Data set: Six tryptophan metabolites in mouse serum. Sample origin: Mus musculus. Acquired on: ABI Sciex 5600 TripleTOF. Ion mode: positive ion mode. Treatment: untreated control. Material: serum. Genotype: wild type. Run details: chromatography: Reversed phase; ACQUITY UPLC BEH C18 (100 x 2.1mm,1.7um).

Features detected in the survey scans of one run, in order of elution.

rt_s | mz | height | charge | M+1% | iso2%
349 | 459.2527 | 2.7e2 | - | - | -
349 | 511.3503 | 2.5e2 | - | - | -
352 | 556.2420 | 1.8e3 | - | - | -
352 | 425.1718 | 1.8e3 | - | - | -
352 | 564.8886 | 1.8e3 | - | - | -
352 | 572.8784 | 1.6e3 | - | - | -
352 | 431.2619 | 6.7e2 | - | - | -
352 | 267.1204 | 4.5e2 | - | - | -
352 | 596.3421 | 4.3e2 | - | - | -
352 | 337.2230 | 4.2e2 | - | - | -
354 | 227.0894 | 2.2e3 | - | - | -
354 | 131.9290 | 7.3e2 | - | - | -
354 | 429.2455 | 4.8e2 | - | - | -
354 | 475.2881 | 3.9e2 | - | - | -
354 | 153.0519 | 2.9e2 | - | - | -
354 | 285.2769 | 2.6e2 | - | - | -
354 | 307.5818 | 2.0e2 | - | - | -
354 | 338.2199 | 1.5e2 | - | - | -
359 | 225.1097 | 1.7e3 | - | - | -
359 | 167.1056 | 5.6e2 | - | - | -
359 | 351.2379 | 5.0e2 | - | - | -
359 | 445.2764 | 4.5e2 | - | - | -
359 | 82.9964 | 3.3e2 | - | - | -
359 | 208.9441 | 3.1e2 | - | - | -
359 | 56.0114 | 2.0e2 | - | - | -
361 | 313.1604 | 5.6e2 | - | - | -
361 | 426.3129 | 3.3e2 | - | - | -
361 | 517.2988 | 3.2e2 | - | - | -
361 | 279.0892 | 2.1e2 | - | - | -
361 | 311.1492 | 2.1e2 | - | - | -
361 | 131.9680 | 1.6e2 | - | - | -
364 | 194.0806 | 6.0e2 | - | - | -
366 | 533.3263 | 2.0e2 | - | - | -
368 | 259.1515 | 1.6e3 | - | - | -
368 | 151.0752 | 1.3e3 | - | - | -
368 | 183.1012 | 1.1e3 | - | - | -
368 | 111.0796 | 1.1e3 | - | - | -
368 | 123.0799 | 5.5e2 | - | - | -
368 | 239.0902 | 4.7e2 | - | - | -
368 | 181.0831 | 3.8e2 | - | - | -
368 | 216.1251 | 1.9e2 | - | - | -
368 | 341.0962 | 1.5e2 | - | - | -
368 | 569.3878 | 1.4e2 | - | - | -
368 | 139.9637 | 1.1e2 | - | - | -
368 | 171.1011 | 8.7e1 | - | - | -
371 | 311.2072 | 1.1e3 | - | - | -
371 | 255.1207 | 8.6e2 | - | - | -
371 | 328.2338 | 5.0e2 | - | - | -
371 | 341.1197 | 3.7e2 | - | - | -
371 | 237.1698 | 3.3e2 | - | - | -
371 | 71.9289 | 3.1e2 | - | - | -
371 | 315.1421 | 2.8e2 | - | - | -
371 | 771.7984 | 1.8e2 | - | - | -
371 | 272.1563 | 1.7e2 | - | - | -
371 | 108.9608 | 8.6e1 | - | - | -
373 | 481.2624 | 1.4e3 | - | - | -
373 | 407.2248 | 6.7e2 | - | - | -
373 | 197.1173 | 4.3e2 | - | - | -
373 | 347.1674 | 1.5e2 | - | - | -
373 | 369.1932 | 1.0e2 | - | - | -
375 | 55.0083 | 2.7e2 | - | - | -
375 | 373.1006 | 1.2e2 | - | - | -
375 | 352.2378 | 1.2e2 | - | - | -
378 | 357.1527 | 2.0e2 | - | - | -
380 | 233.0919 | 2.1e3 | - | - | -
380 | 130.0645 | 9.6e2 | - | - | -
380 | 610.3581 | 4.1e2 | - | - | -
380 | 256.0763 | 3.5e2 | - | - | -
380 | 317.1219 | 3.0e2 | - | - | -
380 | 274.1702 | 2.8e2 | - | - | -
380 | 819.4857 | 2.0e2 | - | - | -
380 | 114.9704 | 1.9e2 | - | - | -
380 | 185.1151 | 1.9e2 | - | - | -
380 | 193.0831 | 1.9e2 | - | - | -
380 | 302.1642 | 1.5e2 | - | - | -
380 | 309.1304 | 1.2e2 | - | - | -
380 | 371.3154 | 1.1e2 | - | - | -
380 | 100.9563 | 1.0e2 | - | - | -
380 | 137.9638 | 9.6e1 | - | - | -
380 | 195.1010 | 8.5e1 | - | - | -
383 | 223.0927 | 1.3e3 | - | - | -
383 | 313.0613 | 8.9e2 | - | - | -
383 | 204.1227 | 6.4e2 | - | - | -
383 | 272.0333 | 6.4e2 | - | - | -
383 | 188.0702 | 6.4e2 | - | - | -
383 | 183.1011 | 5.7e2 | - | - | -
383 | 219.1230 | 5.1e2 | - | - | -
383 | 202.1153 | 5.0e2 | - | - | -
383 | 392.2891 | 4.0e2 | - | - | -
383 | 257.0722 | 3.6e2 | - | - | -
383 | 263.0885 | 3.1e2 | - | - | -
383 | 194.1174 | 3.0e2 | - | - | -
383 | 81.9369 | 2.5e2 | - | - | -
383 | 595.3320 | 2.5e2 | - | - | -
383 | 372.2103 | 2.4e2 | - | - | -
383 | 258.1387 | 2.3e2 | - | - | -
383 | 223.1320 | 2.2e2 | - | - | -
383 | 209.1161 | 2.0e2 | - | - | -
383 | 172.9770 | 1.9e2 | - | - | -
383 | 279.0939 | 1.9e2 | - | - | -
383 | 303.1443 | 1.7e2 | - | - | -
383 | 145.9548 | 1.7e2 | - | - | -
383 | 283.1174 | 1.5e2 | - | - | -
383 | 241.8848 | 1.4e2 | - | - | -
383 | 358.1986 | 1.2e2 | - | - | -
383 | 136.9289 | 1.2e2 | - | - | -
383 | 137.0962 | 1.2e2 | - | - | -
383 | 341.1563 | 9.3e1 | - | - | -
383 | 90.5066 | 8.9e1 | - | - | -
383 | 119.0865 | 8.2e1 | - | - | -
383 | 415.1931 | 7.7e1 | - | - | -
383 | 56.0495 | 7.5e1 | - | - | -
385 | 282.1675 | 9.1e2 | - | - | -
385 | 255.0575 | 5.5e2 | - | - | -
385 | 226.1054 | 5.1e2 | - | - | -
385 | 489.3033 | 4.5e2 | - | - | -
385 | 125.0957 | 4.4e2 | - | - | -
385 | 223.0954 | 3.7e2 | - | - | -
385 | 511.3494 | 3.1e2 | - | - | -
385 | 842.3699 | 3.0e2 | - | - | -
385 | 239.1260 | 2.6e2 | - | - | -
385 | 328.1854 | 1.9e2 | - | - | -
385 | 541.3957 | 1.9e2 | - | - | -
385 | 591.3724 | 1.1e2 | - | - | -
385 | 231.1584 | 8.9e1 | - | - | -
387 | 512.3461 | 2.8e2 | - | - | -
387 | 169.0850 | 2.0e2 | - | - | -
387 | 205.0851 | 1.9e2 | - | - | -
387 | 473.2709 | 1.6e2 | - | - | -
387 | 308.0906 | 1.6e2 | - | - | -
387 | 236.1688 | 1.5e2 | - | - | -
387 | 299.1107 | 1.4e2 | - | - | -
390 | 255.1203 | 1.8e3 | - | - | -
390 | 197.1172 | 1.5e3 | - | - | -
390 | 525.2895 | 1.1e3 | - | - | -
390 | 360.2119 | 1.0e3 | - | - | -
390 | 355.2357 | 3.5e2 | - | - | -
390 | 330.1969 | 2.0e2 | - | - | -
390 | 374.2222 | 1.7e2 | - | - | -
390 | 548.2461 | 1.5e2 | - | - | -
390 | 146.0592 | 1.2e2 | - | - | -
390 | 161.0958 | 1.1e2 | - | - | -
390 | 470.3337 | 1.0e2 | - | - | -
392 | 372.2602 | 7.7e2 | - | - | -
392 | 454.3017 | 3.1e2 | - | - | -
392 | 476.2699 | 2.6e2 | - | - | -
392 | 658.3743 | 2.2e2 | - | - | -
392 | 154.9665 | 1.8e2 | - | - | -
392 | 183.0624 | 1.8e2 | - | - | -
392 | 317.1548 | 1.5e2 | - | - | -
392 | 929.5525 | 1.4e2 | - | - | -
392 | 338.2228 | 9.7e1 | - | - | -
392 | 62.0239 | 9.6e1 | - | - | -
392 | 139.1116 | 7.8e1 | - | - | -
394 | 281.1966 | 1.0e3 | 1 | 15 | -
394 | 243.1202 | 5.6e2 | - | - | -
394 | 326.2557 | 3.6e2 | - | - | -
394 | 235.1700 | 3.6e2 | - | - | -
394 | 365.1470 | 3.5e2 | - | - | -
394 | 331.1403 | 3.3e2 | - | - | -
394 | 390.2548 | 3.0e2 | - | - | -
394 | 722.4307 | 3.0e2 | - | - | -
394 | 721.4264 | 3.0e2 | - | - | -
394 | 163.0763 | 3.0e2 | - | - | -
394 | 327.1799 | 2.9e2 | - | - | -
394 | 495.3193 | 2.6e2 | - | - | -
394 | 371.2053 | 2.4e2 | - | - | -
394 | 641.4461 | 2.4e2 | - | - | -
394 | 313.9057 | 2.3e2 | - | - | -
394 | 295.1533 | 2.0e2 | - | - | -
394 | 412.2898 | 1.9e2 | - | - | -
394 | 216.1288 | 1.8e2 | - | - | -
394 | 379.2286 | 1.6e2 | - | - | -
394 | 84.9944 | 1.2e2 | - | - | -
394 | 115.0753 | 1.2e2 | - | - | -
394 | 155.0036 | 1.1e2 | - | - | -
394 | 330.1646 | 1.1e2 | - | - | -
397 | 619.1643 | 1.1e3 | - | - | -
397 | 388.2087 | 1.1e3 | - | - | -
397 | 287.1464 | 2.0e2 | - | - | -
397 | 201.0737 | 9.2e1 | - | - | -
399 | 420.1808 | 1.5e3 | - | - | -
399 | 239.0897 | 4.1e2 | - | - | -
402 | 531.8034 | 2.3e2 | 2 | 90 | -
404 | 314.0664 | 2.1e3 | - | - | -
404 | 199.0939 | 1.9e3 | 1 | 10 | -
404 | 273.0406 | 8.2e2 | - | - | -
404 | 272.0346 | 6.8e2 | - | - | -
404 | 706.4062 | 1.8e2 | - | - | -
406 | 475.2857 | 5.0e2 | - | - | -
406 | 832.4928 | 3.2e2 | - | - | -
406 | 533.3291 | 2.8e2 | - | - | -
406 | 587.8403 | 2.1e2 | - | - | -
406 | 115.9632 | 1.8e2 | - | - | -
406 | 307.5864 | 1.6e2 | - | - | -
406 | 279.0941 | 1.5e2 | - | - | -
406 | 221.1154 | 1.2e2 | - | - | -
409 | 335.0218 | 7.8e2 | - | - | -
409 | 153.0903 | 3.4e2 | - | - | -
409 | 181.0848 | 2.3e2 | - | - | -
